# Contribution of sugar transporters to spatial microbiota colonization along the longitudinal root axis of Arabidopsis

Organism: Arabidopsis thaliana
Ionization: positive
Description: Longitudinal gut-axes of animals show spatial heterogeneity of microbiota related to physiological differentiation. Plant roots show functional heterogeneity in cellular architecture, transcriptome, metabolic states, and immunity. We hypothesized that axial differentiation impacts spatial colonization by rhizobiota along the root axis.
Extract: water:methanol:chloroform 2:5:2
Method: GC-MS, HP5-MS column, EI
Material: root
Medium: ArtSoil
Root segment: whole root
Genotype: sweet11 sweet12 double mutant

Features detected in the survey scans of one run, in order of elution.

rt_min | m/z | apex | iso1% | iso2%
15.44 | 293.2 | 9.3e3 | - | -
15.44 | 294.1 | 3.2e3 | 30 | 9
15.46 | 211.0 | 9.8e3 | 20 | 13
15.46 | 243.0 | 6.6e3 | 24 | -
15.47 | 340.0 | 5.5e3 | 26 | 11
15.49 | 447.1 | 2.8e3 | 36 | 22
15.49 | 332.1 | 5.6e3 | - | -
15.49 | 190.0 | 3.2e3 | - | -
15.50 | 174.0 | 2.3e3 | - | -
15.51 | 145.0 | 5.8e3 | - | -
15.51 | 230.1 | 3.7e3 | - | -
15.52 | 117.0 | 1.6e4 | 16 | -
15.53 | 116.0 | 8.2e3 | - | -
15.53 | 161.1 | 4.1e3 | 16 | -
15.53 | 101.0 | 3.4e3 | - | -
15.53 | 361.2 | 4.8e3 | 33 | 20
15.54 | 72.0 | 2.4e3 | - | -
15.54 | 287.2 | 2.2e3 | 25 | 26
15.54 | 286.2 | 6.4e3 | - | -
15.55 | 143.0 | 6.9e3 | - | -
15.55 | 245.0 | 4.3e3 | - | -
15.55 | 169.0 | 2.3e3 | - | -
15.55 | 189.0 | 1.7e4 | 24 | -
15.55 | 277.1 | 1.5e4 | 29 | 18
15.55 | 433.2 | 1.2e4 | 40 | -
15.55 | 129.0 | 1.1e4 | - | -
15.55 | 133.0 | 1.0e4 | - | -
15.55 | 191.0 | 1.0e4 | 19 | 16
15.55 | 157.1 | 8.6e3 | 20 | 18
15.55 | 229.1 | 8.5e3 | - | -
15.55 | 345.1 | 4.7e3 | - | -
15.55 | 291.1 | 4.7e3 | - | -
15.55 | 220.0 | 3.1e3 | - | -
15.55 | 102.0 | 2.6e3 | - | -
15.55 | 406.1 | 2.6e3 | - | -
15.55 | 407.2 | 2.5e3 | - | -
15.55 | 231.1 | 2.3e3 | - | -
15.55 | 307.1 | 1.6e4 | 26 | 13
15.55 | 204.1 | 1.3e4 | - | -
15.55 | 359.1 | 1.2e4 | 36 | -
